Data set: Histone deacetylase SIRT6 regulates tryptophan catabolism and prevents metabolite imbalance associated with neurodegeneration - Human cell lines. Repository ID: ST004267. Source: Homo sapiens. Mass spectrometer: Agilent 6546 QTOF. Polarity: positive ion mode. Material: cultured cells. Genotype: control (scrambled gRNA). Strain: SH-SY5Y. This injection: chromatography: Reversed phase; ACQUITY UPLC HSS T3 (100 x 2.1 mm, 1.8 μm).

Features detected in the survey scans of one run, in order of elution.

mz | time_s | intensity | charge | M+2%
577.370 | 934 | 4.4e4 | 1 | -
737.500 | 935 | 9.5e4 | 1 | 17
760.576 | 935 | 2.6e4 | 1 | -
753.474 | 935 | 2.0e4 | - | -
533.344 | 936 | 4.1e4 | 1 | -
151.096 | 936 | 1.6e4 | - | -
612.503 | 938 | 4.2e4 | 1 | -
716.550 | 938 | 3.7e4 | - | -
595.490 | 938 | 3.3e4 | - | -
709.448 | 938 | 2.8e4 | - | -
617.459 | 938 | 1.4e4 | - | -
489.318 | 939 | 4.8e4 | 1 | -
685.434 | 939 | 2.7e4 | - | -
309.203 | 939 | 1.7e4 | - | -
710.517 | 939 | 1.4e4 | - | -
665.422 | 940 | 3.3e4 | - | -
445.292 | 940 | 3.0e4 | 1 | -
672.524 | 941 | 5.0e4 | 1 | -
363.310 | 941 | 4.3e4 | 1 | -
401.265 | 941 | 3.1e4 | 1 | -
366.297 | 941 | 1.5e4 | - | -
628.498 | 944 | 6.5e4 | 1 | -
621.396 | 944 | 4.2e4 | 1 | -
590.534 | 944 | 1.5e4 | - | -
708.509 | 945 | 8.8e4 | - | -
485.112 | 945 | 7.7e4 | 1 | 30
508.188 | 945 | 4.6e4 | 1 | -
463.130 | 945 | 2.0e4 | - | -
584.472 | 946 | 1.0e5 | 1 | 7
577.370 | 946 | 4.2e4 | - | -
649.123 | 946 | 2.2e4 | 1 | 51
656.225 | 948 | 8.0e4 | 1 | 45
633.149 | 948 | 5.8e4 | 1 | 40
628.193 | 948 | 2.8e4 | 1 | 46
452.336 | 948 | 2.2e4 | - | -
429.260 | 948 | 2.2e4 | - | -
217.104 | 949 | 4.5e4 | - | -
533.344 | 949 | 4.3e4 | - | -
320.315 | 953 | 7.5e4 | 1 | -
292.284 | 953 | 4.9e4 | - | -
319.284 | 953 | 4.5e4 | - | -
357.239 | 953 | 4.4e4 | - | -
275.257 | 953 | 3.3e4 | - | -
401.265 | 953 | 3.0e4 | - | -
413.286 | 953 | 2.4e4 | 1 | -
410.374 | 953 | 1.9e4 | - | -
573.433 | 953 | 1.8e4 | 1 | -
568.477 | 954 | 5.6e4 | 1 | -
415.042 | 954 | 2.0e4 | - | -
353.120 | 954 | 1.9e4 | - | -
457.313 | 955 | 2.5e4 | - | -
682.362 | 958 | 6.2e4 | - | -
450.320 | 959 | 2.5e4 | - | -
383.330 | 959 | 2.2e4 | - | -
427.244 | 959 | 2.0e4 | - | -
790.586 | 960 | 2.5e4 | - | -
746.561 | 963 | 5.8e4 | 1 | -
501.339 | 963 | 1.9e4 | - | -
492.402 | 963 | 1.4e4 | - | -
707.490 | 965 | 7.8e4 | - | -
834.613 | 965 | 2.1e4 | 1 | -
731.574 | 965 | 1.6e4 | 1 | -
686.540 | 968 | 3.4e4 | - | -
795.543 | 968 | 1.6e4 | 1 | -
665.470 | 968 | 1.4e4 | - | -
524.451 | 969 | 7.2e4 | 1 | -
751.516 | 970 | 3.5e4 | - | -
529.407 | 970 | 2.9e4 | 1 | -
621.444 | 970 | 1.9e4 | - | -
544.419 | 970 | 1.7e4 | 1 | -
636.415 | 970 | 1.6e4 | - | -
505.349 | 972 | 1.2e5 | 1 | 8
368.315 | 972 | 1.2e5 | 1 | -
456.367 | 972 | 1.1e5 | 1 | 7
500.393 | 972 | 7.6e4 | 1 | 8
528.428 | 972 | 6.9e4 | 1 | -
433.271 | 972 | 4.0e4 | 1 | -
724.504 | 972 | 3.1e4 | - | -
549.374 | 972 | 2.1e4 | 1 | -
599.491 | 973 | 3.8e4 | 1 | -
389.244 | 973 | 2.5e4 | - | -
351.288 | 973 | 2.1e4 | - | -
730.565 | 973 | 2.0e4 | - | -
635.128 | 973 | 1.4e4 | - | -
555.465 | 974 | 5.9e4 | - | -
548.363 | 974 | 2.1e4 | - | -
723.464 | 974 | 1.9e4 | 1 | -
311.255 | 977 | 1.2e5 | 1 | -
664.467 | 977 | 5.8e4 | - | -
679.438 | 977 | 2.9e4 | - | -
687.544 | 977 | 1.6e4 | - | -
445.339 | 978 | 6.7e4 | - | -
377.325 | 978 | 6.3e4 | 1 | -
415.281 | 978 | 5.5e4 | 1 | -
401.313 | 978 | 4.1e4 | - | -
334.331 | 978 | 4.0e4 | 1 | -
333.299 | 978 | 3.2e4 | - | -
424.389 | 978 | 3.0e4 | - | -
151.096 | 978 | 2.3e4 | - | -
468.414 | 978 | 2.3e4 | - | -
